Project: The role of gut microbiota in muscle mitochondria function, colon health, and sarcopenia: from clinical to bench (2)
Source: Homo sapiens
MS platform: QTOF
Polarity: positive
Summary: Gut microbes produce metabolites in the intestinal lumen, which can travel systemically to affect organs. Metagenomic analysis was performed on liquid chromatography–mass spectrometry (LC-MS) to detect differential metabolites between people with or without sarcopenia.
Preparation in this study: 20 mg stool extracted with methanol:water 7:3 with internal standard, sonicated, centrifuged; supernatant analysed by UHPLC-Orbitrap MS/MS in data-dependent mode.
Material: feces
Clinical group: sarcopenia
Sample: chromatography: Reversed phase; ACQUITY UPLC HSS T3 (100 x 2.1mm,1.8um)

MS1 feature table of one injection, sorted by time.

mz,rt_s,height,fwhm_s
81.070,541,3.1e2,7
407.276,541,5.8e2,7
280.236,541,2.7e2,3
349.273,542,7.3e2,7
405.239,542,3.5e2,2
158.964,542,2.9e2,6
438.297,542,4.8e2,3
526.430,542,3.6e2,4
581.274,543,6.0e2,3
89.060,543,3.8e2,5
415.305,543,6.0e2,3
468.308,544,5.0e2,5
442.339,544,4.0e2,5
409.345,544,3.1e2,2
293.210,544,6.4e2,4
452.321,544,5.9e2,9
618.427,545,1.1e3,3
457.277,545,3.8e2,12
342.207,546,8.1e2,3
593.261,547,1.1e3,3
553.278,548,1.1e3,3
552.272,548,7.9e2,3
609.270,548,4.2e2,2
205.143,548,8.3e2,83
163.133,549,6.2e2,80
499.375,550,4.1e2,8
298.246,550,2.3e2,4
415.320,552,3.8e2,5
499.338,552,2.9e2,4
351.250,552,7.0e2,4
165.091,553,1.2e3,9
694.141,553,2.5e2,9
358.368,554,3.5e2,3
423.271,555,1.0e3,4
445.359,555,6.5e2,6
570.915,555,3.3e2,8
351.214,555,3.1e2,7
503.333,556,4.8e2,3
359.294,556,5.4e2,3
485.323,556,4.4e2,24
515.333,556,4.3e2,11
531.329,556,4.2e2,4
452.371,557,4.2e2,4
441.261,557,3.0e2,11
455.315,557,2.8e2,4
322.273,557,6.3e2,3
469.328,557,3.6e2,2
356.222,558,8.5e2,3
499.374,558,4.2e2,7
333.203,558,3.8e2,25
464.313,558,2.9e2,2
281.172,559,3.8e2,2
513.318,559,2.7e2,5
387.216,560,4.0e2,2
89.060,560,3.2e2,14
295.226,560,5.6e2,27
427.282,561,1.1e3,3
405.299,561,9.1e2,4
532.336,561,8.9e2,5
422.326,561,4.4e2,3
526.431,561,3.9e2,18
158.964,561,3.5e2,22
581.275,561,8.5e2,3
80.948,562,4.7e2,60
484.342,562,3.1e2,2
445.331,563,4.9e2,27
497.323,563,4.0e2,4
439.320,563,2.5e2,2
618.427,563,5.5e2,3
395.277,563,4.1e2,3
104.993,564,9.5e2,25
366.204,565,5.3e2,3
262.981,565,4.6e2,7
476.344,565,4.3e2,14
207.159,565,3.4e2,20
482.405,565,3.0e2,6
570.915,565,2.9e2,3
415.284,565,2.6e2,3
597.294,566,3.8e2,2
317.248,566,5.1e2,3
391.224,567,4.3e2,2
529.889,567,7.0e2,80
223.169,568,8.1e2,4
439.357,568,6.8e2,4
570.456,568,3.2e2,36
694.141,568,2.5e2,3
427.358,569,2.7e2,13
462.366,570,3.4e2,11
107.967,570,8.6e2,24
349.273,570,4.5e2,18
142.977,570,3.5e2,8
513.317,570,3.4e2,4
441.261,570,2.9e2,5
229.141,571,4.2e2,51
395.277,571,5.5e2,2
412.270,571,3.9e2,2
415.283,571,3.8e2,3
358.237,573,4.0e2,2
479.371,573,3.5e2,4
442.339,573,3.3e2,5
149.023,573,1.2e3,6
301.141,573,9.6e2,5
486.367,573,9.4e2,8
279.159,573,6.2e2,6
503.348,573,4.0e2,8
430.376,574,7.0e2,7
597.294,575,8.1e2,4
482.405,575,3.1e2,7
614.482,576,2.4e2,6
499.374,577,5.8e2,4
338.316,577,5.5e2,7
620.319,577,3.8e2,3
277.180,577,8.5e2,3
358.258,577,5.1e2,3
337.235,577,2.9e2,3
363.214,578,1.4e3,3
341.231,578,9.4e2,3
207.159,578,3.8e2,6
316.284,579,5.1e2,3
419.279,581,3.7e2,24
455.314,581,3.7e2,3
427.357,581,3.3e2,5
460.349,582,4.7e2,5
295.227,582,3.0e2,3
502.357,582,2.6e2,5
605.436,583,3.3e2,3
223.169,583,3.2e2,4
505.349,583,1.1e3,5
595.431,583,4.0e2,5
533.337,583,2.7e2,3
483.344,584,5.8e2,3
485.323,584,2.7e2,6
415.261,584,1.4e3,2
897.488,584,1.2e3,3
531.364,584,9.4e2,5
775.582,584,8.8e2,2
697.536,584,8.0e2,3
557.380,584,6.1e2,5
521.194,584,5.8e2,3
529.348,584,5.3e2,5
560.368,584,3.3e2,2
562.381,585,1.1e3,3
597.448,585,9.8e2,4
546.352,585,9.6e2,3
617.474,585,8.4e2,5
532.335,585,7.0e2,4
615.457,585,6.8e2,6
599.462,585,6.3e2,4
524.371,585,4.6e2,2
601.277,585,4.2e2,2
575.391,585,4.2e2,4
549.373,585,3.3e2,3
324.290,585,4.7e2,2
501.318,585,4.6e2,5
577.405,585,3.5e2,4
559.395,585,3.4e2,3
503.334,586,1.0e3,5
541.334,586,5.2e2,3
429.319,586,9.9e2,3
531.328,586,7.0e2,6
497.323,586,6.6e2,8
526.430,586,3.4e2,19
163.133,588,3.5e2,4
445.365,588,3.8e2,2
140.002,588,2.8e2,3
401.305,589,1.3e3,3
137.096,589,4.3e2,3
104.993,589,3.3e2,2
303.231,589,4.7e2,2
80.948,590,2.9e2,6
364.332,590,2.6e2,4
491.335,590,2.6e2,6
205.122,590,4.2e2,4
345.237,591,1.3e3,5
265.252,591,6.8e2,3
645.501,591,4.4e2,3
518.352,591,4.1e2,6
293.212,592,3.3e2,2
485.359,593,8.7e2,4
620.319,593,4.2e2,2
158.964,593,3.4e2,24
228.129,594,4.9e2,54
417.299,595,1.3e3,4
531.364,595,8.0e2,5
617.473,595,7.2e2,5
588.293,595,3.6e2,3
417.336,595,3.2e2,2
559.395,595,2.9e2,3
471.308,595,2.8e2,2
503.335,595,6.5e2,4
615.458,595,5.9e2,5
346.270,595,4.6e2,2
505.349,595,4.2e2,6
597.447,595,4.2e2,5
599.462,595,3.7e2,3
455.314,595,3.6e2,11
436.340,595,3.6e2,2
529.348,595,3.5e2,2
414.354,595,2.5e2,3
454.388,596,4.4e2,9
